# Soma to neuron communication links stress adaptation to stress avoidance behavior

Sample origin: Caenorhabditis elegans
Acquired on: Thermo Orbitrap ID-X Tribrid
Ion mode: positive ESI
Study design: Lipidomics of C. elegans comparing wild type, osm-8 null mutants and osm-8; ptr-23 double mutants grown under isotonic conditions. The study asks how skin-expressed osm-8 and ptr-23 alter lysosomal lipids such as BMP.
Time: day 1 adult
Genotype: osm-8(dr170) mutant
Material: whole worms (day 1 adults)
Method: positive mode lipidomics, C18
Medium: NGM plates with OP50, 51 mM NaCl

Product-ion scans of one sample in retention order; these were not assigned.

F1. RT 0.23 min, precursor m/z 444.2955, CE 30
```
88.1118: 999
353.8925: 563
59.0604: 508
65.8977: 483
```

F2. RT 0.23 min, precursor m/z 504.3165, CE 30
```
88.1121: 999
123.0804: 451
198.2003: 441
238.2820: 375
454.2984: 372
```

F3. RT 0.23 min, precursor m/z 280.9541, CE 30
```
104.9921: 999
53.9167: 174
223.0910: 147
```

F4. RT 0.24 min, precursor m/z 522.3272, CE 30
```
88.1118: 999
89.6781: 579
71.1222: 576
304.5792: 531
```

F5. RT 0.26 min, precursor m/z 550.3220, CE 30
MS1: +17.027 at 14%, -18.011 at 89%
```
502.6797: 999
88.1125: 974
99.0442: 948
273.3001: 840
272.3383: 755
```

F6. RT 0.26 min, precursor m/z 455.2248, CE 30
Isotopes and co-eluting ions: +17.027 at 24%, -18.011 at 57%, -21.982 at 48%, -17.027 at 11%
```
148.6961: 999
69.2459: 939
94.4367: 919
120.0518: 904
195.8505: 899
53.4084: 878
183.3997: 859
```

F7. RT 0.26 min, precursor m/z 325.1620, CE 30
```
325.1623: 999
95.0856: 601
229.7696: 528
62.1273: 520
294.4226: 520
```

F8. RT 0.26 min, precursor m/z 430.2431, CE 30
```
88.1121: 999
197.0486: 306
68.5859: 298
119.4387: 257
67.8021: 255
144.0049: 255
159.4308: 252
58.1003: 250
162.5752: 248
```

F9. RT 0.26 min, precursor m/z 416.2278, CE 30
```
88.1120: 999
53.3325: 385
219.5313: 355
291.7901: 351
109.6851: 342
89.6545: 341
376.2112: 338
92.3457: 324
99.8412: 320
```

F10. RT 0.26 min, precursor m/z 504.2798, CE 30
```
88.1119: 999
109.2509: 574
89.7280: 502
76.1883: 477
```

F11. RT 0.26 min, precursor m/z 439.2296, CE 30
```
439.2324: 999
328.8133: 656
196.2067: 592
138.0652: 543
```

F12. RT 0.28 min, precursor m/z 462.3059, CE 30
```
88.1119: 999
97.0644: 311
78.4475: 308
102.1277: 294
132.3736: 284
143.3079: 281
71.7031: 279
```

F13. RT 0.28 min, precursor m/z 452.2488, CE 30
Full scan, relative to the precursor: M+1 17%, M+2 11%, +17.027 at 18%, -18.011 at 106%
```
97.0649: 999
89.0606: 788
88.1123: 788
143.0042: 681
298.3177: 622
193.0837: 606
407.9783: 599
125.0368: 595
```

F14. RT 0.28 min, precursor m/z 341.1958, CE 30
```
123.0805: 999
209.0790: 854
341.1994: 760
121.1025: 579
```

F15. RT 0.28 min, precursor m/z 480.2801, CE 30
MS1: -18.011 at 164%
```
54.0364: 999
97.0649: 966
198.4023: 860
89.8331: 816
110.4803: 810
180.2742: 803
131.0402: 801
```

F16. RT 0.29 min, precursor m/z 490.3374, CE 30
```
88.1122: 999
97.0650: 549
59.0602: 538
299.3276: 300
55.0539: 291
242.2963: 263
```

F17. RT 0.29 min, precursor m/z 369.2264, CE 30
```
98.5718: 999
74.8173: 986
59.8891: 927
57.3750: 880
102.2565: 877
```

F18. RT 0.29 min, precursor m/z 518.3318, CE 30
```
123.0806: 999
88.1121: 965
98.5009: 790
63.3808: 682
87.3057: 644
139.9418: 608
```

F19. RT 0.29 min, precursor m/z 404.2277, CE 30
```
88.1118: 999
97.0647: 403
308.0963: 345
148.1085: 300
242.2962: 290
```

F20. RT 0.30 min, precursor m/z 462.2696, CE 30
```
88.1123: 999
211.2140: 498
149.0282: 468
73.0221: 420
```

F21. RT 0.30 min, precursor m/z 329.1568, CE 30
```
329.1587: 999
209.2863: 555
99.9188: 520
80.5329: 492
252.9978: 456
129.2491: 448
84.6581: 435
```

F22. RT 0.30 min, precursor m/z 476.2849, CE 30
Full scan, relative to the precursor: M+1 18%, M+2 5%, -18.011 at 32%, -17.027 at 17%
```
169.0861: 999
88.1120: 772
99.0436: 743
205.0237: 674
213.8608: 669
223.7644: 666
57.0338: 662
444.8011: 651
```

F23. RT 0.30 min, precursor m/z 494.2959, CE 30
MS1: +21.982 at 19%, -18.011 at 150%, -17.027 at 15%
```
87.0885: 999
57.5449: 982
60.7802: 951
55.8203: 908
123.0794: 886
```

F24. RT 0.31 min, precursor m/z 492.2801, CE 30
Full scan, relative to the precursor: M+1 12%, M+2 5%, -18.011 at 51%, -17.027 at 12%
```
88.1123: 999
99.0440: 977
97.0647: 956
196.1064: 617
363.1693: 582
```

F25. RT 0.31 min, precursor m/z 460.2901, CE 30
```
88.1120: 999
85.6336: 540
64.3163: 512
83.9547: 458
77.7231: 415
```

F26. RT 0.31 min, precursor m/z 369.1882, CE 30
```
209.0788: 999
251.6025: 689
68.2233: 599
258.9897: 584
```

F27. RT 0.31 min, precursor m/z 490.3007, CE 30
```
88.1122: 999
97.0640: 500
113.0598: 458
75.0471: 353
```

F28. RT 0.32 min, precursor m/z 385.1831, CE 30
```
123.0419: 999
109.0643: 820
304.3685: 696
114.0657: 613
```

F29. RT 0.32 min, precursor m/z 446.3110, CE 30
```
88.1120: 999
113.3828: 250
285.8724: 247
144.6996: 245
```

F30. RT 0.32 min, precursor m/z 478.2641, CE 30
```
88.1121: 999
99.0442: 971
410.6961: 947
66.0529: 932
102.9854: 876
70.9733: 873
95.0854: 866
```

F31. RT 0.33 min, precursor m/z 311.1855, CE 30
```
111.1170: 999
141.0898: 879
86.0179: 877
283.6978: 855
267.1492: 790
```

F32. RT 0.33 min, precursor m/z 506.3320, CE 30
```
88.1121: 999
123.0808: 614
97.0642: 515
99.0434: 468
97.9045: 431
```

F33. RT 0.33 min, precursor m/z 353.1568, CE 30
```
353.1562: 999
123.0804: 619
53.0500: 414
131.1698: 390
79.0330: 382
308.9588: 370
219.0629: 359
```

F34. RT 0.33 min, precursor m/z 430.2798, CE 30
```
88.1119: 999
389.0437: 413
169.0873: 411
353.7569: 361
107.0843: 347
266.7245: 334
90.1187: 334
242.0928: 321
```

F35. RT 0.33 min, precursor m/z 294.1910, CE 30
```
290.6601: 999
75.4166: 973
129.1205: 967
```

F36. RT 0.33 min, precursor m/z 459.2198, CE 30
```
123.0418: 999
88.1119: 992
197.0803: 781
79.9976: 742
303.7195: 726
59.0604: 714
```

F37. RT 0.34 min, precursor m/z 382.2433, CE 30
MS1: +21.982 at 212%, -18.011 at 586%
```
298.8495: 999
73.0917: 985
51.0459: 942
96.9291: 913
```

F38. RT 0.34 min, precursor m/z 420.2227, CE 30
```
115.0752: 999
88.1119: 888
113.0597: 852
152.1938: 839
```

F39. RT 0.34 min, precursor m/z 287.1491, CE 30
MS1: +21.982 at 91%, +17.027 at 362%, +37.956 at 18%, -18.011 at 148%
```
96.0166: 999
66.1639: 978
109.7525: 951
84.5897: 897
```

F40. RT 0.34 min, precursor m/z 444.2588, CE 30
```
88.1119: 999
59.0601: 987
361.3473: 715
110.9140: 666
```

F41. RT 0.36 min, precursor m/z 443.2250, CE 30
```
88.1122: 999
293.1960: 794
144.1815: 675
123.0800: 640
82.0584: 613
```

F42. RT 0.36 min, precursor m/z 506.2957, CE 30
```
88.1119: 999
97.0644: 648
123.0804: 508
188.9708: 332
```

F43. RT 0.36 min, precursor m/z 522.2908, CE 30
```
88.1123: 999
241.5912: 613
```

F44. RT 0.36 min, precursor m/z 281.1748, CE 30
```
104.9920: 999
73.0024: 99
```

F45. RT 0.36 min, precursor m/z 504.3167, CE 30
```
88.1119: 999
265.9215: 455
473.1217: 429
372.4239: 408
```

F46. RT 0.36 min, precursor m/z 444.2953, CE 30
```
88.1117: 999
102.1278: 561
70.4354: 486
116.8700: 483
88.6411: 445
116.7887: 435
105.4513: 421
50.2682: 396
```

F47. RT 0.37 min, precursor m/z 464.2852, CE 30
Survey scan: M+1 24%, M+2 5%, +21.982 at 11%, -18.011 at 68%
```
88.1120: 999
97.0645: 730
51.1313: 650
58.1646: 644
161.7173: 599
```

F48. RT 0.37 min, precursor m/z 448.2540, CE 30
```
88.1118: 999
99.0445: 274
137.0210: 163
115.0759: 151
202.9787: 151
183.7761: 150
```

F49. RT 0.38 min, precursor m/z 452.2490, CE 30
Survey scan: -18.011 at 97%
```
97.0649: 999
200.5592: 828
146.3773: 713
141.4257: 631
```

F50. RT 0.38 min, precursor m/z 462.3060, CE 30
```
88.1117: 999
102.1279: 547
99.0444: 455
391.8456: 401
157.0355: 374
375.3645: 344
```

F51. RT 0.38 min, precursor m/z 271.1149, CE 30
```
60.8882: 999
109.1163: 883
59.0283: 834
78.9841: 786
119.8471: 752
```

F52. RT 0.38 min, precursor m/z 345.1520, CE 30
```
88.1122: 999
179.3097: 525
59.0604: 509
157.1183: 459
53.3569: 447
60.5651: 409
```

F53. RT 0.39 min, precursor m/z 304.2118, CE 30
```
169.0865: 999
182.7656: 886
74.8200: 826
167.1069: 783
166.4435: 685
```

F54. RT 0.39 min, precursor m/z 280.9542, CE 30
```
104.9922: 999
223.0966: 178
246.0003: 162
193.0837: 155
109.9749: 154
```

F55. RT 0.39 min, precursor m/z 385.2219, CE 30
```
123.0413: 999
99.0437: 742
88.1119: 732
321.3264: 706
94.1013: 585
```

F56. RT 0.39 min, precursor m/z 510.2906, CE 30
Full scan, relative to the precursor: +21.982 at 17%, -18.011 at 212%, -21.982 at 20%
```
88.1115: 999
83.6519: 982
80.3498: 972
104.5561: 922
```

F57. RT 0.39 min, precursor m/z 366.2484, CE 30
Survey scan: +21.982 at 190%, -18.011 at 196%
```
115.7057: 999
84.4189: 959
97.0645: 940
219.0819: 936
113.0605: 925
```

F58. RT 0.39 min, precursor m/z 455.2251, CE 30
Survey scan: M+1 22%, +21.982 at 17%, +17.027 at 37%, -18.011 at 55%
```
187.1909: 999
50.1642: 981
177.7624: 935
75.7580: 933
114.4459: 915
54.6434: 830
90.7236: 821
80.4537: 806
54.5432: 804
```

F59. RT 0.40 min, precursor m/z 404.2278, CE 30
```
88.1118: 999
387.9212: 337
192.4005: 310
106.2267: 307
173.0673: 291
```

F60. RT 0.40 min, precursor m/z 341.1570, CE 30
```
341.1567: 999
209.0797: 593
135.6876: 512
65.1632: 458
76.7219: 411
223.3920: 390
```

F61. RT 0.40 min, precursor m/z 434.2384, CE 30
```
74.0967: 999
88.1119: 915
285.8151: 840
113.0602: 786
92.1194: 753
129.1228: 653
```

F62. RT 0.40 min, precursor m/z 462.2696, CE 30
```
88.1120: 999
102.1273: 419
218.0033: 365
145.8512: 351
97.0647: 326
127.9485: 302
```

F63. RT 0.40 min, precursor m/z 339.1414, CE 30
```
109.1016: 999
209.0784: 940
137.0574: 925
123.0806: 813
```

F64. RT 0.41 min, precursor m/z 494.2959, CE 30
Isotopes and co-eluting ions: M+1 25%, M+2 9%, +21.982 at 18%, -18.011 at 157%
```
97.0642: 999
311.1568: 587
53.4187: 565
225.5797: 533
80.1942: 517
82.2602: 489
54.2019: 480
55.6172: 452
```

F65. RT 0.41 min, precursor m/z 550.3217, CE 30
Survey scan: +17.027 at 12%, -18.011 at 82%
```
482.7921: 999
59.0601: 845
343.1725: 788
326.9089: 782
88.1114: 769
```

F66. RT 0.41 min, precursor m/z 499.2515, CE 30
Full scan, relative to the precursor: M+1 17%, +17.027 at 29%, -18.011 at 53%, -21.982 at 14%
```
97.9215: 999
59.0604: 896
95.0842: 680
```

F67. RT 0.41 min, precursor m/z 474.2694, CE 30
```
88.1122: 999
123.0809: 331
265.1114: 317
230.2520: 294
93.0196: 288
```

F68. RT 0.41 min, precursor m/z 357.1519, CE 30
```
97.9882: 999
209.0784: 972
134.9719: 960
84.9918: 762
```

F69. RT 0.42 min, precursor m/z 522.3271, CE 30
```
88.1122: 999
160.8599: 658
188.5475: 647
121.5343: 628
86.7726: 560
```

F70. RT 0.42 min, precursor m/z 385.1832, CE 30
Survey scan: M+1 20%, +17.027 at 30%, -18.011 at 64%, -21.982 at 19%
```
123.0425: 999
97.0646: 866
109.0644: 798
206.8937: 721
```

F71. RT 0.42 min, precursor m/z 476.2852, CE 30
```
74.0962: 999
88.1117: 745
84.0291: 712
97.0656: 697
428.2961: 636
```

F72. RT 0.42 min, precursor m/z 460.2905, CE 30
```
88.1121: 999
394.3427: 609
102.1279: 538
88.0151: 368
```

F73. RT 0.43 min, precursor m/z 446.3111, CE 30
```
88.1121: 999
66.8838: 335
74.0964: 334
271.0363: 327
```

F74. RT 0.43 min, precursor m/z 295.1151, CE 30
```
295.1169: 999
123.0801: 400
248.1274: 194
```

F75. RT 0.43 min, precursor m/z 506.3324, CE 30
```
88.1117: 999
123.0801: 587
113.0596: 572
66.0763: 455
300.3179: 424
```

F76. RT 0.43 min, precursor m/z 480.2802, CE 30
```
143.9278: 999
98.4285: 980
73.5351: 970
69.5307: 942
97.7467: 930
110.5599: 893
77.2577: 890
414.2516: 858
75.2642: 786
```

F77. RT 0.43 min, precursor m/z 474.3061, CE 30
```
88.1121: 999
298.0826: 430
258.1425: 394
297.7186: 368
63.0512: 361
```

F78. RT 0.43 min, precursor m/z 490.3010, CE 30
```
88.1121: 999
59.0602: 340
123.9303: 328
99.5662: 314
133.5686: 285
```

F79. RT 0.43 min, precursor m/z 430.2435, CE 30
```
88.1122: 999
101.6188: 330
140.4002: 327
137.4766: 321
131.6054: 310
57.6583: 303
```

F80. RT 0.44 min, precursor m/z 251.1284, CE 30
```
60.9909: 999
123.0806: 967
193.1180: 922
```

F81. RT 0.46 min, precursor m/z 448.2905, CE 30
```
88.1118: 999
99.0442: 199
176.4207: 173
57.6021: 159
59.2844: 158
67.5975: 154
50.7151: 154
```

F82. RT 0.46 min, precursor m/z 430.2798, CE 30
```
88.1123: 999
263.7700: 430
72.0667: 394
102.1278: 335
```

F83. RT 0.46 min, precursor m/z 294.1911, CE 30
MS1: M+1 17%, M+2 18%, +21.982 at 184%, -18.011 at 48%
```
103.8876: 999
266.2961: 839
121.8839: 826
155.8842: 815
```

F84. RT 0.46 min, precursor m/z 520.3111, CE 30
```
88.1121: 999
130.8245: 790
146.0466: 768
254.0923: 742
```

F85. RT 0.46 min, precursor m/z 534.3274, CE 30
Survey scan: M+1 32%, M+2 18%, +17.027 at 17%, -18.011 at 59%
```
88.1124: 999
440.2309: 895
97.0649: 860
277.1814: 710
68.0966: 705
```

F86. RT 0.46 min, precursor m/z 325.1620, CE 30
```
123.0806: 999
325.1613: 816
71.0042: 687
169.0858: 674
252.8000: 611
```

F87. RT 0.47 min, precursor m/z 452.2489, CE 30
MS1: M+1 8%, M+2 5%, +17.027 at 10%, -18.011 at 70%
```
99.0441: 999
225.7434: 823
78.0572: 781
80.0122: 720
```

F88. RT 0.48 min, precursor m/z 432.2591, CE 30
```
88.1119: 999
123.0803: 365
261.8643: 339
74.0962: 334
102.1278: 319
86.8637: 274
78.9877: 263
```

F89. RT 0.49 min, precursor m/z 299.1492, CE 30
```
113.0595: 999
299.1458: 925
100.8692: 842
76.0902: 721
```

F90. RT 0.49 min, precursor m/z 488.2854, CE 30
```
88.1119: 999
243.9400: 460
367.9780: 384
61.0239: 356
```

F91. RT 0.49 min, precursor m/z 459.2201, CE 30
```
88.1123: 999
59.0605: 978
368.7656: 619
99.8902: 557
```
